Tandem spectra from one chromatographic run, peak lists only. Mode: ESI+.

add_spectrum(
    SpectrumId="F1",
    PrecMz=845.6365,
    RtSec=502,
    peak_mz=np.array([71.0504,85.0715,124.9695,133.0743,141.1362,146.9580,149.1095,175.1237,179.1167,184.0525,201.1455,253.1862,331.2535,337.1644,339.1855,361.2646,387.2806,405.2921,418.2941,471.3315,523.3526,528.3077,529.3044,657.5823,658.5834,659.5934,665.5875,783.5330,787.5521,802.5416,827.5350,842.5279,842.5660,843.5286,843.6682,845.6365]),
    RelativeIntensity=np.array([65,79,94,62,65,86,62,68,68,2169,95,62,240,90,79,100,75,106,90,126,64,145,79,1083,463,153,225,97,76,72,69,170,176,579,66,9999])
)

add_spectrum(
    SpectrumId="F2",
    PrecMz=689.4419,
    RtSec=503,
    peak_mz=np.array([107.0551,133.0734,145.0771,147.0928,157.0779,159.0933,199.1286,253.1815,299.1903,339.1877,339.2189,353.2002,354.2009,355.1801,356.1841,357.1954,359.2116,369.1966,385.1930,399.2105,400.2105,551.3885,566.5496,569.3954,579.3796,580.3877,597.3939,598.3953,611.4091,612.4105,625.4183,629.4204,630.4257,686.4482,687.4279,689.4366]),
    RelativeIntensity=np.array([493,664,558,699,545,607,503,539,545,601,471,1911,674,3493,1107,3484,479,712,670,834,945,636,720,778,1299,667,2005,1057,1196,591,485,2275,1095,3332,9999,3357])
)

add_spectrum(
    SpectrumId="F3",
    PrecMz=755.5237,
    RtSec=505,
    peak_mz=np.array([95.0541,104.0781,133.0723,135.0920,145.0801,175.0527,175.1249,184.0524,203.1629,279.1431,294.3060,307.2917,319.2139,349.1929,361.2647,362.2716,392.2861,393.2933,399.2050,451.2789,465.2589,466.2667,467.2729,468.2788,469.2881,485.2838,486.2872,487.2848,537.3521,685.4482,695.4985,738.5432,739.5374,752.4988,753.5073,755.5242]),
    RelativeIntensity=np.array([191,173,208,188,145,287,142,3266,205,150,157,156,140,222,1116,298,399,166,158,197,147,257,1720,1011,210,9999,3027,620,217,161,162,281,155,608,3335,6005])
)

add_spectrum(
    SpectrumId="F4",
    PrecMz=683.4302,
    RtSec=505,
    peak_mz=np.array([135.0905,137.0320,175.0521,325.2017,327.2203,337.1644,339.1830,340.1884,341.1984,351.1840,352.1898,353.1998,354.2045,355.1800,357.1917,367.3091,369.1935,369.2341,381.1963,382.2003,395.1727,397.1909,398.1977,399.2072,400.2113,401.2210,618.4474,621.3904,623.4094,624.4091,625.4218,626.4375,680.4144,680.4478,681.4125,683.4298]),
    RelativeIntensity=np.array([211,232,269,740,253,215,1406,363,366,1059,381,3598,1062,543,385,547,342,221,1139,251,200,1516,584,5639,1340,212,196,252,681,433,1173,362,211,247,1885,9999])
)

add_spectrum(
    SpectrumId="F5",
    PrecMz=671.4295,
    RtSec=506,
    peak_mz=np.array([81.0365,262.2386,263.2444,308.2878,325.2024,327.2192,339.1822,340.1887,341.1990,342.2020,343.2076,353.2000,354.2029,355.1789,355.2115,356.1854,357.1950,359.2101,367.1412,367.3124,369.1959,385.1908,387.2016,528.5150,529.5143,546.5214,547.5310,611.4352,627.4363,651.4092,653.4209,668.4281,668.5529,668.5803,669.4156,671.4288]),
    RelativeIntensity=np.array([94,324,98,151,358,128,884,248,5903,1366,268,2729,809,176,161,271,110,150,135,238,164,183,93,507,255,467,232,109,95,97,123,364,118,125,2261,9999])
)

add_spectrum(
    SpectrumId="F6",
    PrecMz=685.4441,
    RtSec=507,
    peak_mz=np.array([321.1720,325.2028,327.2189,337.1667,339.1844,340.1863,341.1980,351.1804,352.1876,353.2006,354.2051,355.1777,355.2099,356.1863,357.1935,367.3093,369.1964,381.1960,382.1962,397.1924,398.1969,399.2079,400.2112,401.2161,432.2479,623.4125,624.4076,625.4241,626.4267,627.4410,682.4214,682.5176,682.5949,683.4299,683.5972,685.4435]),
    RelativeIntensity=np.array([169,206,305,265,1244,430,323,222,380,3220,647,405,158,203,320,956,214,591,220,1083,565,3894,1073,285,157,374,191,751,258,228,577,264,396,8319,153,9999])
)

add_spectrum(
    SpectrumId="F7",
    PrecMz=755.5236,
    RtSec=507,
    peak_mz=np.array([95.0525,119.0572,137.0322,175.0534,184.0529,317.2000,361.2643,362.2714,392.2858,397.1870,451.2798,452.2873,466.2646,467.2738,468.2807,469.2813,483.2690,485.2845,486.2864,487.2893,737.5170,752.4951,753.5093,755.5238]),
    RelativeIntensity=np.array([105,115,105,106,1203,118,422,178,191,127,175,105,133,1448,602,261,168,9999,2771,489,144,408,1969,6821])
)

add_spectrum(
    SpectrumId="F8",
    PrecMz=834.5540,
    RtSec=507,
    peak_mz=np.array([71.0506,85.0677,99.0845,104.0769,109.0706,113.1029,127.1184,137.0333,141.1376,155.1554,169.1752,183.1904,184.0526,197.2036,253.2748,277.2019,305.1992,306.2028,309.3042,379.2384,392.2349,393.2539,447.2471,507.2710,512.3296,631.5299,632.5329,633.5435,649.5405,650.5428,816.5446,817.5583,831.5512,832.5922,832.7140,834.5641]),
    RelativeIntensity=np.array([622,954,732,513,373,446,496,913,603,569,620,654,1412,410,1245,637,6025,1326,1487,439,2223,421,572,1012,380,9999,4995,947,3571,1786,530,417,1900,1791,455,898])
)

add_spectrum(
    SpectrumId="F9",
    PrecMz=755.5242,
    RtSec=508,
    peak_mz=np.array([133.0744,135.0902,147.0921,173.1119,175.0544,184.0519,319.2124,349.1898,361.2672,362.2667,392.2867,395.1783,397.1914,438.2972,449.2585,465.2560,466.2630,467.2725,468.2778,469.2856,483.2646,485.2844,486.2880,487.2898,738.5229,752.4966,753.5057,755.5239]),
    RelativeIntensity=np.array([104,104,117,114,109,1510,229,181,454,133,171,113,113,101,109,140,208,1422,1103,215,190,9999,3117,475,114,381,1639,7963])
)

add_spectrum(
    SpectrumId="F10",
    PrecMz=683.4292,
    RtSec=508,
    peak_mz=np.array([135.0910,137.0338,175.0537,189.0695,321.1755,325.2016,327.2210,337.1701,339.1841,351.1848,352.1875,353.1996,354.2038,355.1789,355.2052,356.1856,357.1955,369.1988,381.1952,383.2066,397.1938,398.1988,399.2081,400.2109,413.1873,429.2196,618.5067,619.5152,621.3921,623.4125,624.4057,625.4232,626.4238,680.4156,681.4211,683.4296]),
    RelativeIntensity=np.array([201,499,168,163,235,262,217,172,593,657,151,3903,850,209,197,150,466,370,460,139,961,240,2527,533,156,245,448,258,186,518,228,654,315,168,1870,9999])
)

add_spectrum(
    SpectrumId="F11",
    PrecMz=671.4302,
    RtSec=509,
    peak_mz=np.array([133.0740,175.0536,262.2379,283.1892,325.1986,329.2297,337.1690,339.1821,340.1875,341.1993,342.2033,343.2162,353.1997,354.2072,355.1758,356.1884,356.3382,369.1912,385.1986,388.2166,397.1916,399.2080,528.5118,529.5180,530.5218,546.5225,547.5289,548.5339,609.4197,611.4424,613.3805,653.4197,668.4211,668.5895,669.4165,671.4304]),
    RelativeIntensity=np.array([434,602,2015,394,453,497,1185,3891,1306,3567,967,678,3859,945,810,492,444,711,432,430,1966,738,2363,1332,419,3161,1554,439,557,566,404,718,707,468,6635,9999])
)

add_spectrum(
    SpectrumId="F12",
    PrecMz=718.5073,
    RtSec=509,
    peak_mz=np.array([81.0339,133.0746,135.0911,147.0901,149.1088,151.0509,175.0542,184.0520,185.0553,189.0689,215.0885,233.2096,251.2206,307.2908,313.2612,325.2628,326.2680,353.1970,356.1873,357.1945,369.2001,382.2057,388.2718,392.2854,397.1945,399.2065,465.2590,467.2757,654.5100,655.4384,655.5154,715.4257,715.4963,716.4227,716.5492,718.5038]),
    RelativeIntensity=np.array([276,336,424,378,417,341,336,9999,687,273,287,502,706,547,431,4155,837,427,296,335,309,304,330,695,335,341,532,524,1985,278,1075,2030,439,944,320,4709])
)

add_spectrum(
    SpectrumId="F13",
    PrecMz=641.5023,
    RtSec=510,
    peak_mz=np.array([95.0537,109.0711,115.0567,119.0561,121.0716,123.0887,185.1102,256.2462,260.2232,262.2383,264.2525,280.2495,325.2021,327.2169,334.2987,339.1837,340.1854,341.1987,355.1781,356.1844,357.1927,369.1939,371.1744,373.1913,387.2055,388.1965,389.1927,498.4632,499.4659,500.4793,516.4749,517.4784,518.4899,520.5029,638.5001,639.4163]),
    RelativeIntensity=np.array([873,1169,1211,652,652,1020,839,612,3166,1512,672,1191,871,2827,2179,4165,976,1222,2624,696,835,1604,631,729,1246,1756,670,7626,2761,2016,9999,4370,3051,873,1229,2075])
)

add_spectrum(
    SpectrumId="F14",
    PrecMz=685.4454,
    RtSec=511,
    peak_mz=np.array([339.1835,340.1873,353.2000,354.2036,355.1820,357.1953,397.1942,399.2072,400.2112,401.2132,618.5052,625.4237,682.4325,682.5070,683.4290,683.5079,685.4446]),
    RelativeIntensity=np.array([713,159,1176,258,112,384,173,9999,2502,317,101,199,139,393,2688,207,4851])
)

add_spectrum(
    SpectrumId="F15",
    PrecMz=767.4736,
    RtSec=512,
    peak_mz=np.array([93.0365,105.0393,107.0571,119.0580,121.0735,124.9722,131.0590,133.0748,135.0897,147.0918,161.1093,171.0952,173.1098,175.1271,184.0523,185.0561,185.1118,239.1632,241.1791,259.1875,307.2160,331.2165,333.2297,339.1814,469.2747,491.2591,492.2605,493.2663,495.2897,517.2757,518.2773,625.4205,662.4089,764.5135,765.5121,767.4728]),
    RelativeIntensity=np.array([65,90,71,91,120,78,115,87,74,84,129,94,73,151,5698,284,66,83,92,82,78,153,392,109,82,1681,409,68,64,1059,308,95,116,141,199,9999])
)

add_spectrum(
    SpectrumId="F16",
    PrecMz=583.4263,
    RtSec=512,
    peak_mz=np.array([93.0375,105.0384,107.0547,109.0714,119.0564,121.0729,131.0585,133.0752,135.0899,143.0603,145.0760,147.0919,149.1073,157.0767,159.0938,161.1097,169.0795,171.0950,173.1108,175.1266,183.0962,185.1116,195.0965,197.1120,199.1288,209.1135,211.1293,215.1610,221.1163,223.1296,241.1798,259.1901,307.2164,333.2314,355.1793,583.4321]),
    RelativeIntensity=np.array([2839,3938,4428,3540,6025,5737,3015,6694,4592,2837,6410,5424,3859,7367,6674,3728,2973,5673,6977,4377,4489,3852,3713,3672,4350,3508,2915,3916,2727,3308,3281,2585,5317,4841,3435,9999])
)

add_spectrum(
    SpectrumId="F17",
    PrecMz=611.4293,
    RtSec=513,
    peak_mz=np.array([84.9938,105.0359,107.0551,119.0572,130.0557,133.0736,135.0902,147.0913,149.0706,149.1069,159.0941,161.1083,171.0943,175.0878,175.1270,181.0808,187.0897,211.1268,297.1915,299.1855,325.2019,337.1674,338.1701,339.1785,355.0635,355.1786,356.1823,357.1947,359.2106,593.4156,594.4194,608.4891,609.3322,609.4196,609.4904,611.4285]),
    RelativeIntensity=np.array([334,248,248,251,279,227,251,286,348,313,356,355,252,231,224,215,396,266,320,334,390,3459,651,366,264,9999,2489,542,1221,884,570,336,337,1197,234,6908])
)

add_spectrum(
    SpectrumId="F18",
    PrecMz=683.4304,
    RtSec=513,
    peak_mz=np.array([107.0549,135.0901,137.0337,147.0911,175.0536,187.1266,323.1820,325.2025,337.1692,339.1841,340.1852,351.1862,352.1912,353.1997,354.2017,355.1771,355.2148,356.1877,357.1982,369.2001,379.1824,381.2006,390.2910,397.1906,398.1996,399.2069,400.2111,413.1849,618.5061,623.4055,625.4223,626.4199,680.4626,680.5576,681.4161,683.4290]),
    RelativeIntensity=np.array([119,146,193,158,224,113,107,268,271,422,200,576,279,3816,948,285,167,111,214,196,193,305,115,547,160,3969,795,190,250,207,269,152,125,100,787,9999])
)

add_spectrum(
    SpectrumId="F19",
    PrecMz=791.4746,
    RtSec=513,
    peak_mz=np.array([86.0626,104.0766,124.9728,132.0744,146.9568,175.0568,184.0521,185.0552,339.1788,381.1962,433.2712,509.2856,510.2872,515.2599,516.2592,517.2704,518.2836,731.5031,732.4934,733.5012,735.4924,788.5618,789.5563,791.4747]),
    RelativeIntensity=np.array([121,376,170,197,179,105,9999,202,114,129,290,230,103,571,152,401,179,343,154,151,118,516,378,2937])
)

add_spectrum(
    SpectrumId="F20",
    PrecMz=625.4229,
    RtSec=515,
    peak_mz=np.array([295.1917,309.2079,310.2114,321.1717,331.9448,339.1832,340.1868,341.1917,393.9620,413.9709,415.9656,455.9841,475.9900,477.9854,540.0031,541.0054,558.0151,609.4280,622.0289,623.0323,623.4072,625.4221]),
    RelativeIntensity=np.array([155,422,114,105,166,8603,1908,251,290,179,141,175,236,399,898,182,309,104,7128,1709,903,9999])
)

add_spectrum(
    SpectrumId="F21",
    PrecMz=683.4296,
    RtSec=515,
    peak_mz=np.array([84.9940,145.0759,147.0914,159.0920,175.0535,189.0709,199.1265,323.1907,325.2012,327.2215,337.1682,339.1841,340.1885,341.2021,351.1837,352.1895,353.2001,354.2031,355.1770,356.1872,381.1929,397.1949,399.2074,400.2064,413.1881,414.1957,438.2979,623.4074,625.4222,639.4385,680.4073,680.4662,680.5830,681.4204,681.4895,683.4294]),
    RelativeIntensity=np.array([121,102,114,127,202,123,160,138,191,121,142,441,102,108,482,190,4150,842,453,165,354,354,1731,319,390,126,104,360,573,127,147,111,158,745,309,9999])
)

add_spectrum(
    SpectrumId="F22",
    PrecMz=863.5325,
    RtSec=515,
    peak_mz=np.array([81.0354,91.0205,104.0772,105.0398,107.0577,119.0576,121.0738,131.0587,133.0742,134.0757,135.0898,147.0916,154.9868,171.0956,173.0009,184.0533,213.1457,231.1577,305.1992,306.2030,307.2062,449.2483,467.2599,468.2626,469.2625,482.3564,625.4229,681.5842,860.5345,860.6188,861.5521,861.6255]),
    RelativeIntensity=np.array([112,154,330,178,111,166,171,372,431,101,211,168,142,161,107,615,311,187,9999,2268,237,111,1931,848,133,518,287,160,119,904,212,520])
)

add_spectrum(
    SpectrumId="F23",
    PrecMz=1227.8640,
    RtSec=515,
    peak_mz=np.array([339.1829,623.4074,624.4129,625.4232,626.4265,627.4338,628.4405]),
    RelativeIntensity=np.array([321,759,354,9999,4355,1346,340])
)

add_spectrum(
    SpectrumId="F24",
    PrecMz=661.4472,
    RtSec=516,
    peak_mz=np.array([133.0749,135.0893,147.0913,159.0919,165.0679,187.1280,197.1122,262.2391,263.2436,278.2380,296.2456,299.1892,333.1981,350.2979,353.1622,354.1662,355.1784,373.1872,419.3061,486.4671,487.3731,487.4674,498.4657,516.4756,517.4789,518.4790,534.4858,535.4902,536.4905,603.4341,623.4073,641.4180,658.4197,658.5046,659.4284,661.4462]),
    RelativeIntensity=np.array([479,556,804,495,574,539,569,5766,1164,576,1608,598,543,521,1063,1167,1030,478,704,552,510,497,756,7192,2622,524,9999,3364,1097,521,645,716,2946,612,4272,3073])
)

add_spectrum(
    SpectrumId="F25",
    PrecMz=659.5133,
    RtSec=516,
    peak_mz=np.array([119.0566,126.0037,133.0741,138.0063,147.0930,245.2110,262.2386,263.2417,274.2408,278.2344,290.2377,292.2507,296.2466,297.2482,325.2032,327.2199,350.2967,351.2971,353.1636,354.1681,355.1786,356.1837,357.1917,359.2123,371.2111,486.4641,498.4639,516.4757,517.4787,518.4806,534.4860,535.4908,536.4918,641.4969,656.4385,657.4196]),
    RelativeIntensity=np.array([372,196,291,201,240,354,6528,1511,303,443,215,565,1748,373,190,335,388,242,2761,489,945,318,228,191,669,623,526,7612,3322,550,9999,3484,665,278,427,2169])
)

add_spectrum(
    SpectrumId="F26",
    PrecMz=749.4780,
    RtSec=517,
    peak_mz=np.array([129.0299,135.0896,154.9866,184.0526,185.0554,203.1617,263.1495,303.2038,321.3045,339.1841,340.1871,341.1879,361.2645,362.2637,392.2850,428.3683,429.3742,433.2672,434.2689,435.2744,465.2506,466.2621,467.2721,480.3115,496.3062,525.2800,682.5045,684.5163,685.5226,705.4904,731.4785,746.5035,746.6013,747.5059,747.5979,749.4783]),
    RelativeIntensity=np.array([65,64,65,3752,314,69,61,146,241,3183,583,69,384,72,69,354,79,1153,456,65,177,90,62,59,83,130,193,201,79,108,120,485,272,365,156,9999])
)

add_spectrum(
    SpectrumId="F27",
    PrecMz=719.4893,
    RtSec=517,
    peak_mz=np.array([85.0671,121.0720,130.0027,135.0907,149.1068,184.0525,185.0549,233.2093,251.2205,294.3027,298.1907,302.1594,307.2861,319.2131,325.2630,326.2669,350.2957,357.1888,366.1638,367.1714,369.1977,392.2875,397.1915,429.3698,465.2509,467.2746,468.2782,469.3047,537.4865,538.4902,566.4209,688.4582,716.4636,716.5428,717.4740,719.4870]),
    RelativeIntensity=np.array([288,476,293,454,274,9999,651,344,253,507,379,393,493,259,2551,992,290,313,1283,334,315,903,253,293,472,797,372,454,2514,448,320,643,667,456,2352,8559])
)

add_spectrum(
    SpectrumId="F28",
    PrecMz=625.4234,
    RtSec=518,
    peak_mz=np.array([295.1899,309.2076,310.2101,331.9431,339.1836,340.1871,341.1940,393.9641,413.9691,415.9669,455.9822,475.9891,477.9864,540.0044,541.0073,558.0162,581.4343,582.4349,607.4093,622.0287,623.0311,623.4078,625.4227]),
    RelativeIntensity=np.array([84,688,171,117,5424,1251,238,291,162,163,225,246,431,1078,206,314,165,86,183,8393,2087,1038,9999])
)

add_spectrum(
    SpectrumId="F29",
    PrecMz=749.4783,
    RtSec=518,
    peak_mz=np.array([95.0535,121.0741,124.9727,184.0521,185.0550,186.0599,203.1587,303.2085,307.2889,321.3028,339.1833,340.1855,361.2651,362.2698,392.2913,428.3680,429.3706,433.2657,434.2730,435.2700,461.2277,465.2577,466.2646,480.3118,525.2771,622.4894,682.5008,683.4250,683.5139,684.5203,685.5256,746.5029,746.6014,747.4784,747.6024,749.4785]),
    RelativeIntensity=np.array([149,129,260,9999,698,135,147,144,136,293,2632,487,707,169,177,961,422,1197,332,155,165,386,220,195,222,190,543,145,229,640,375,1496,645,726,293,6196])
)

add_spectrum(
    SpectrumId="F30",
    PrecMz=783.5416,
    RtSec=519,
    peak_mz=np.array([137.0322,173.1120,184.0524,185.0558,196.0553,213.9138,231.9239,315.1488,353.1991,354.2056,355.1753,361.2618,449.2635,450.2659,451.2749,452.2789,465.2568,467.2718,468.2794,471.3300,523.1588,525.2728,526.2860,527.2964,528.2990,529.2997,723.5162,724.5284,764.5620,780.5059,781.5088,783.5412]),
    RelativeIntensity=np.array([61,60,1438,132,83,73,53,57,442,170,53,65,105,99,237,59,67,804,237,60,111,74,56,2934,1039,191,300,89,52,365,1406,9999])
)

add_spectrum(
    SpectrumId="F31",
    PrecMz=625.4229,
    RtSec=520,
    peak_mz=np.array([309.2081,331.9430,339.1829,340.1864,341.1975,393.9631,413.9724,415.9653,455.9832,475.9898,477.9859,540.0055,541.0074,558.0134,622.0281,622.4136,623.0320,623.4075,625.4221]),
    RelativeIntensity=np.array([277,199,1981,473,167,275,141,165,258,244,533,1293,247,512,9999,105,2391,1195,3984])
)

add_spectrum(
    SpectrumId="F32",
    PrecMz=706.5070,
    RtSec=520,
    peak_mz=np.array([333.2334,384.2438,385.2458,386.2578,388.2752,389.2793,390.2881,404.2704,405.2733,448.2435,449.2470,460.2991,472.3714,473.3769,540.4308,640.4911,641.4972,642.5076,643.5109,644.5157,645.5167,691.4854,692.4862,703.4763,704.4910,706.5068]),
    RelativeIntensity=np.array([68,224,73,87,699,133,85,460,157,226,62,65,313,97,58,183,73,4440,1900,438,90,93,63,320,890,9999])
)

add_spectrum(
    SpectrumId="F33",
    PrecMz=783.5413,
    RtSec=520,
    peak_mz=np.array([131.0588,145.0720,161.1067,184.0516,185.0544,196.0529,259.1891,333.2291,353.2005,354.2032,355.1805,355.2104,357.1919,389.1865,449.2589,450.2672,451.2755,452.2871,454.1351,467.2712,468.2760,477.3144,491.1686,523.1608,525.2802,526.2869,527.2960,528.2999,529.3018,723.5223,724.5261,779.5387,780.5011,780.6494,781.5069,783.5399]),
    RelativeIntensity=np.array([115,127,188,3698,196,141,135,179,1651,347,117,119,159,155,170,255,822,260,129,742,327,122,186,137,301,137,3047,885,233,195,229,137,575,183,4746,9999])
)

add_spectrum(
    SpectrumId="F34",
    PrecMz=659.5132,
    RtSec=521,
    peak_mz=np.array([94.0333,95.0529,96.0488,97.0694,109.0708,119.0562,126.0037,138.0056,245.2100,262.2383,263.2419,264.2457,272.2447,274.2392,278.2345,280.2494,290.2365,292.2515,296.2464,297.2487,350.2968,355.1806,370.2418,486.4626,487.4645,498.4642,499.4665,516.4750,517.4780,518.4804,534.4859,535.4894,536.4916,641.5005,642.5050,657.4435]),
    RelativeIntensity=np.array([170,220,200,146,168,234,420,226,622,8100,1553,157,208,417,542,251,169,649,1957,457,646,309,172,936,421,695,306,8905,3474,643,9999,4006,665,263,164,448])
)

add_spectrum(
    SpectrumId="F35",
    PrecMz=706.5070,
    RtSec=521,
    peak_mz=np.array([147.0928,184.0532,234.1291,333.2299,355.1814,384.2426,385.2475,386.2569,388.2744,389.2796,390.2889,400.3345,404.2711,405.2752,432.2498,448.2445,449.2479,450.2567,472.3725,473.3756,540.4431,584.4592,640.4928,641.4916,642.5076,643.4351,643.5097,644.5169,645.5217,691.4858,692.4893,703.4717,703.5608,704.4862,704.5717,706.5068]),
    RelativeIntensity=np.array([55,132,56,152,61,267,73,95,729,194,92,64,552,262,59,312,91,69,293,119,65,53,254,144,4509,58,1960,640,139,107,55,491,63,1221,101,9999])
)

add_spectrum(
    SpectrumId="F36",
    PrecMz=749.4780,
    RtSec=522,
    peak_mz=np.array([124.9720,133.0746,135.0911,184.0525,185.0549,186.0571,295.1896,339.1834,340.1882,341.1957,361.2659,392.2837,428.3697,429.3720,431.2485,432.2461,432.3036,433.2655,434.2693,435.2735,461.2253,465.2567,483.2697,496.3092,684.5178,685.5283,705.4879,706.4901,731.4703,732.4685,746.5035,746.6049,747.4611,747.6018,749.4778]),
    RelativeIntensity=np.array([67,65,79,3510,305,83,76,3886,1007,89,219,65,375,78,251,62,74,1958,613,113,181,122,63,52,102,55,102,65,145,69,85,172,828,135,9999])
)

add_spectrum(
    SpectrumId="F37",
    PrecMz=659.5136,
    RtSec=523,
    peak_mz=np.array([94.0333,95.0528,96.0489,109.0710,119.0564,126.0035,133.0752,138.0051,245.2111,262.2383,263.2418,264.2460,272.2427,274.2399,278.2339,280.2514,290.2366,292.2506,296.2468,297.2491,350.2957,355.1795,356.1837,486.4637,487.4672,498.4629,499.4672,516.4753,517.4790,518.4803,534.4860,535.4902,536.4924,641.5035,656.4348,657.4399]),
    RelativeIntensity=np.array([192,229,184,176,264,507,186,202,615,7162,1623,186,208,335,488,262,213,582,1944,417,676,917,339,769,342,634,343,8817,3281,539,9999,4038,778,301,210,905])
)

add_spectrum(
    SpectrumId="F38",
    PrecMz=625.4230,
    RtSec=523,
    peak_mz=np.array([289.9294,309.2071,331.9445,339.1839,340.1870,341.1998,351.9505,370.1996,393.9619,413.9717,415.9642,455.9843,475.9903,477.9861,540.0037,541.0067,558.0163,622.0293,623.0319,623.4089,625.4235]),
    RelativeIntensity=np.array([107,207,168,1472,325,147,103,115,281,175,195,226,227,478,1217,212,382,9999,2334,1637,4333])
)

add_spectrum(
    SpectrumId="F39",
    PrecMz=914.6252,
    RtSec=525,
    peak_mz=np.array([81.0355,95.0532,104.0764,123.0890,179.1576,245.2110,257.2116,258.2158,274.2393,275.2254,276.2270,280.2501,281.2544,292.2513,340.2744,376.3137,377.3167,394.3254,395.3276,508.4882,536.4799,537.4865,554.4921,555.4946,556.5040,557.5065,572.5020,573.5063,574.5108,734.5600,735.5616,896.6158,897.6153,910.7192,911.7195,912.7258]),
    RelativeIntensity=np.array([1058,1078,710,1262,2149,1134,9999,2157,4714,3833,1188,9057,1567,1529,768,3742,1286,6240,1428,703,2954,1376,9447,3891,2284,812,9457,3701,770,3056,1509,2719,2317,3872,5458,2688])
)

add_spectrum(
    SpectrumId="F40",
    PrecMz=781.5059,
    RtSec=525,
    peak_mz=np.array([81.0351,121.0736,123.0880,135.0889,137.1064,149.1085,171.0947,175.0549,184.0522,185.0546,187.1268,196.0527,233.1730,281.1768,307.2157,309.2304,311.2463,353.2019,354.2014,371.2044,449.2578,450.2712,451.2751,452.2815,465.2590,525.2808,526.2869,527.2914,723.5179,724.5300,764.5588,778.4924,778.5463,778.6399,779.5052,781.5048]),
    RelativeIntensity=np.array([269,211,216,329,302,235,299,520,5869,318,239,379,303,254,911,1649,521,2778,635,333,729,445,1335,456,299,1055,265,498,409,244,319,449,292,283,3452,9999])
)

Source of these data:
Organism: Sarcophyton glaucum
Acquired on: maXis
Preparation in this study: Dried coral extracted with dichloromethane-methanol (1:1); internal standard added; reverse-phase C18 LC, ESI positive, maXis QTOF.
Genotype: clade F
Extract: dichloromethane-methanol (1:1)
Latitude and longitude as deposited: 7.27 N, 134.53 E
Material: soft coral tissue, dried
Method: C18 reverse phase, ESI positive, maXis
Project: Sarcophyton coral samples from Palau
